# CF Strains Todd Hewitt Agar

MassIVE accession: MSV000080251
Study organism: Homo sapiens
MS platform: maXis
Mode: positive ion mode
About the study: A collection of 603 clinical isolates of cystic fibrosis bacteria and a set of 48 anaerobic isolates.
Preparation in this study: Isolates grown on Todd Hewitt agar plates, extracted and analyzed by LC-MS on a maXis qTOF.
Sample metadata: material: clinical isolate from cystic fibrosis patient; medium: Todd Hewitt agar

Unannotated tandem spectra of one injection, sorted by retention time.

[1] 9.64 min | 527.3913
abundant, > 30 %: 527.3885
low abundance, ≤ 10 %: 467.3893 186.8883 245.1490 238.9205 471.2738 238.1284 184.8912 229.1618 322.1845

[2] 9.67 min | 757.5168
abundant, > 30 %: 757.5200
less abundant, 10–30 %: 175.1323 184.0703 132.1001 291.2139 754.5368 157.1043 216.1825 251.1776 303.2116

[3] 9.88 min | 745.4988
abundant, > 30 %: 745.4979 685.4749 742.4830 686.4792 203.1194 603.5358 505.3274
less abundant, 10–30 %: 413.2691 551.3615 604.6348

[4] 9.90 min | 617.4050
abundant, > 30 %: 617.4027 177.1186 615.5839 614.9411 157.0846 303.8286
less abundant, 10–30 %: 223.1417 285.8151 140.0667 206.1337

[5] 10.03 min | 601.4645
abundant, > 30 %: 601.4645
less abundant, 10–30 %: 421.2570 372.1905 246.1399 276.1216 280.1696 382.2014 101.0664 489.2921 297.2010

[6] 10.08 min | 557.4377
abundant, > 30 %: 557.4393
low abundance, ≤ 10 %: 341.2860 555.3597 87.0447 184.8911 221.0824 514.9893 525.3400 324.8955 107.9633

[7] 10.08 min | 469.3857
abundant, > 30 %: 469.3871
low abundance, ≤ 10 %: 298.9037 227.1324 430.3172 312.0889 326.9878 341.9841 84.0879 346.1620 467.5319

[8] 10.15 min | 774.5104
abundant, > 30 %: 774.5073
less abundant, 10–30 %: 334.1646 772.4894 715.4888 714.4871
low abundance, ≤ 10 %: 101.0584 660.3743 195.0247 431.1723 391.2238

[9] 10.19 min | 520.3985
abundant, > 30 %: 250.1434 520.3967
less abundant, 10–30 %: 149.0943 209.1162 278.1335 296.1512 408.2774 191.1086 181.1230 190.1256

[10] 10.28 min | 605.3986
abundant, > 30 %: 605.3997 603.4081 602.4374
less abundant, 10–30 %: 421.2578 281.1401 495.2690 496.2755 354.3167 225.0751 227.0942

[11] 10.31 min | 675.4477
abundant, > 30 %: 675.4476 157.1230 260.1632 577.5076 672.4363
less abundant, 10–30 %: 673.4628 525.3671 177.1172 577.7679 673.4963

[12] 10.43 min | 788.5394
abundant, > 30 %: 786.0172 785.5104 788.5436 786.5126 787.0080
less abundant, 10–30 %: 727.5172 787.0164 393.2392 786.9412 123.0936

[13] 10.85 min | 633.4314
abundant, > 30 %: 633.4291
less abundant, 10–30 %: 169.0486 521.3065 226.9521 524.3351 523.3262 631.3906
low abundance, ≤ 10 %: 522.3132 241.0719 397.0049

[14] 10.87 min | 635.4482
abundant, > 30 %: 635.4462 633.4342
less abundant, 10–30 %: 524.3269 522.3130
low abundance, ≤ 10 %: 310.3105 523.3245 521.3098 633.3317 101.0784 579.3779

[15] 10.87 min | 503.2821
abundant, > 30 %: 503.2824
less abundant, 10–30 %: 457.2712 501.4101 193.1221 291.2610 186.9590 134.0207 473.2092 434.2238 80.9457

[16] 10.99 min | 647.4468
abundant, > 30 %: 647.4434 304.1483
less abundant, 10–30 %: 490.3557 378.2324 531.4178 536.3590 218.9202 567.1811 590.5248 233.1762

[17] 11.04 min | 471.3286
abundant, > 30 %: 471.3297
less abundant, 10–30 %: 469.3872 107.9671 242.0461 322.9160 184.8797 177.1136 104.9724 229.1555 291.3318

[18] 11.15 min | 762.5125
abundant, > 30 %: 762.5097
less abundant, 10–30 %: 760.5247 425.1343 213.0786 453.3320 215.1670 206.1441 314.2242 316.1971 608.9453

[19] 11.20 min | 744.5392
abundant, > 30 %: 744.5400 742.5187 684.5145
less abundant, 10–30 %: 632.4156 251.0932 308.1487 162.0515
low abundance, ≤ 10 %: 269.0992 186.1288 133.0999

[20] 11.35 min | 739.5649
abundant, > 30 %: 575.4265 739.5634 244.1340 737.4601 291.1392 309.1591 288.1181 308.1537 735.4481 736.4807

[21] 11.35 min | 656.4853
abundant, > 30 %: 656.4830
less abundant, 10–30 %: 546.3737 158.9610 216.9221 226.9509 432.2325 545.3688 654.6580 240.2038 352.2491

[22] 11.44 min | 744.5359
abundant, > 30 %: 744.5341 742.5158
less abundant, 10–30 %: 688.4991 288.1954 246.1521 251.0878 226.9484 632.4176 409.7769 576.4386

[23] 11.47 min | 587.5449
abundant, > 30 %: 587.5461
less abundant, 10–30 %: 90.9809 346.8118 265.1754 460.3367 300.9854
low abundance, ≤ 10 %: 409.0000 270.9263 419.2265 282.8204

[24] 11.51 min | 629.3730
abundant, > 30 %: 629.3741
less abundant, 10–30 %: 158.9617 87.0410
low abundance, ≤ 10 %: 357.1488 116.0344 150.9808 176.0632 282.1666 78.9409 175.0118

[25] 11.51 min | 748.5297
abundant, > 30 %: 748.5288 709.3795 688.5106 745.5435 711.3786
less abundant, 10–30 %: 710.3807 744.5442 264.1641 702.4010 243.9401

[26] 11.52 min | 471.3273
abundant, > 30 %: 471.3259
less abundant, 10–30 %: 175.0302 104.0054 357.1437 175.0591 198.9113 420.0507 148.0372 135.0031
low abundance, ≤ 10 %: 176.0653

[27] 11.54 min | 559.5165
abundant, > 30 %: 559.5168
less abundant, 10–30 %: 515.3060 449.2903 158.9661 218.9241 337.1583 216.9549 452.4225 503.2599 226.9539

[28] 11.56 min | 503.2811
abundant, > 30 %: 503.2828 457.2796
less abundant, 10–30 %: 176.0663 399.2314 252.8781 157.0823 228.0957 251.9950 146.9801 318.8405

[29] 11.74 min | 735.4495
abundant, > 30 %: 735.4407
less abundant, 10–30 %: 288.1906 733.3747 286.1869 619.3525 698.4509 689.4347 731.4014 569.2919
low abundance, ≤ 10 %: 306.1311

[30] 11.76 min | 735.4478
abundant, > 30 %: 735.4512
less abundant, 10–30 %: 288.1983 97.1030 733.4171 733.5463 733.6357 286.1740 461.9812 228.0947 430.9367

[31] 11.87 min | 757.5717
abundant, > 30 %: 757.5809 87.0467
less abundant, 10–30 %: 355.0623 645.4464 389.1360 314.2143 301.9053 484.1143 526.8456 647.4590

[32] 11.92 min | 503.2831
abundant, > 30 %: 503.2824
less abundant, 10–30 %: 457.2794 399.2383 176.0681 158.9632 252.8717 400.2474 190.0566 437.2276 174.0082

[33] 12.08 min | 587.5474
abundant, > 30 %: 587.5459 585.5413
less abundant, 10–30 %: 216.9284 585.4475 175.9465 177.0769 324.9023
low abundance, ≤ 10 %: 200.9548 422.8785 179.0159

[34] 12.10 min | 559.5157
abundant, > 30 %: 559.5168
less abundant, 10–30 %: 135.0029 508.9482 390.1631 162.9965 387.2432 210.0419 253.2137
low abundance, ≤ 10 %: 203.9358 266.1742

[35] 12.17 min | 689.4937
abundant, > 30 %: 689.4946
less abundant, 10–30 %: 577.3776 578.3912 216.9209 161.0177 503.2905 164.0284 352.8285 460.2099 451.2472

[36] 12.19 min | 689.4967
abundant, > 30 %: 689.4946
less abundant, 10–30 %: 577.3719 578.3661 226.9517 391.1838 158.9613 311.2892 216.9244 516.9633
low abundance, ≤ 10 %: 106.9524

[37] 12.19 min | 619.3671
abundant, > 30 %: 619.3672
less abundant, 10–30 %: 226.9515 176.0639 617.3932 216.9245 580.9509 110.1057 216.0981 231.0079 190.0190

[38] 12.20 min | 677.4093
abundant, > 30 %: 677.4088
less abundant, 10–30 %: 226.9521 218.9175 390.8239 107.9676 162.9968 457.8304 193.0232 607.3938 482.5188

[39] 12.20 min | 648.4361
abundant, > 30 %: 648.4289 645.5081 175.0358 158.9626 537.9362 646.4857 444.8065 397.0441 447.3214 243.9374

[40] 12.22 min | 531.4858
abundant, > 30 %: 531.4883
less abundant, 10–30 %: 158.9627 90.9773 226.9558 200.9511 184.8882 529.3545 249.0690 274.9218 172.0324

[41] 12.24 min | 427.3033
abundant, > 30 %: 427.3076 158.9668
less abundant, 10–30 %: 90.9774 176.0719 263.0292 425.2949 226.9574 358.4162 164.0013
low abundance, ≤ 10 %: 135.0014

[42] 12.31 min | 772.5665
abundant, > 30 %: 772.5650 226.9514
less abundant, 10–30 %: 209.1156 391.2722 207.1387 176.0675 568.3489 294.9344 298.0201 587.0109

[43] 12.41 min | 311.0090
abundant, > 30 %: 174.0510 176.0691 175.0648 107.9666 188.0701 83.1044 82.9468 146.0530 176.0307 142.9418

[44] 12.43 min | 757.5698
abundant, > 30 %: 757.5688
less abundant, 10–30 %: 226.9530 480.5253 691.5088 175.0410 645.4440 647.4363 694.5146 259.1674 298.0352

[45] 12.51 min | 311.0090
abundant, > 30 %: 175.0373 188.0658 176.0650 146.0598 309.1373 107.9677 175.0663 211.1098 232.9580 207.1141

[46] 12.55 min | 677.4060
abundant, > 30 %: 677.4100
less abundant, 10–30 %: 270.9876 337.9116 631.4262 231.7482 156.9870 243.9461 269.9840 434.9161 135.0006

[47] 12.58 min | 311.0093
abundant, > 30 %: 188.0722 176.0683 175.0616 309.0172 151.1032 177.0853 170.1029 230.1447 213.0842 216.1040

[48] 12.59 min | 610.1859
abundant, > 30 %: 355.0724 239.0968 285.0098 286.0140 356.0699 299.0624
less abundant, 10–30 %: 149.0477 221.0855 281.0520 240.0971

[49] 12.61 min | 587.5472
abundant, > 30 %: 587.5452
less abundant, 10–30 %: 176.0634 135.0061 162.9962 148.9380 585.5239 226.9469 315.0028 160.0378 407.8637

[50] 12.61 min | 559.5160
abundant, > 30 %: 559.5134 515.3228 158.9654
less abundant, 10–30 %: 218.9206 226.9514 557.5085 557.3643 515.3987 135.0051 411.2834

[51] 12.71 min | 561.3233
abundant, > 30 %: 561.3224 559.5129 559.3802
less abundant, 10–30 %: 458.2807 99.0463 71.9445 282.2718 294.9438 310.2864 176.0642

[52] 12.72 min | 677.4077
abundant, > 30 %: 677.4048
less abundant, 10–30 %: 131.0367 328.2543 663.4512 175.0407 136.9805 200.9491 413.1328 451.3787 260.1793

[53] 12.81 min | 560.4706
abundant, > 30 %: 524.3150 345.2008 558.4885 459.3919 336.3679 487.8117 317.8819 301.2210 226.9436 557.3663

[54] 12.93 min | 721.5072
abundant, > 30 %: 685.4371
less abundant, 10–30 %: 216.9220 551.3278 707.4619 124.9381 128.0728 607.3953 289.0134 515.3148 118.0864

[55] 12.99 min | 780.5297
abundant, > 30 %: 663.4514 607.3909 495.2649 608.3871 118.0864 552.3303 664.4560 551.3249
less abundant, 10–30 %: 87.0454 204.1260

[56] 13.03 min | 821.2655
abundant, > 30 %: 685.3143 686.3156
less abundant, 10–30 %: 687.3190 537.3010 156.1079
low abundance, ≤ 10 %: 226.9099 112.8795 229.1036 161.0726 688.3192

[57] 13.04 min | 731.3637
abundant, > 30 %: 686.3173 687.3192
less abundant, 10–30 %: 688.3234
low abundance, ≤ 10 %: 685.3117 607.2804 727.3331 687.4393 689.3257 728.3431 672.2562

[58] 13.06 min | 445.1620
abundant, > 30 %: 445.1608 399.1697
less abundant, 10–30 %: 400.1686 175.0002 176.0630 176.0367 170.9393 341.1358 149.0405 175.9207
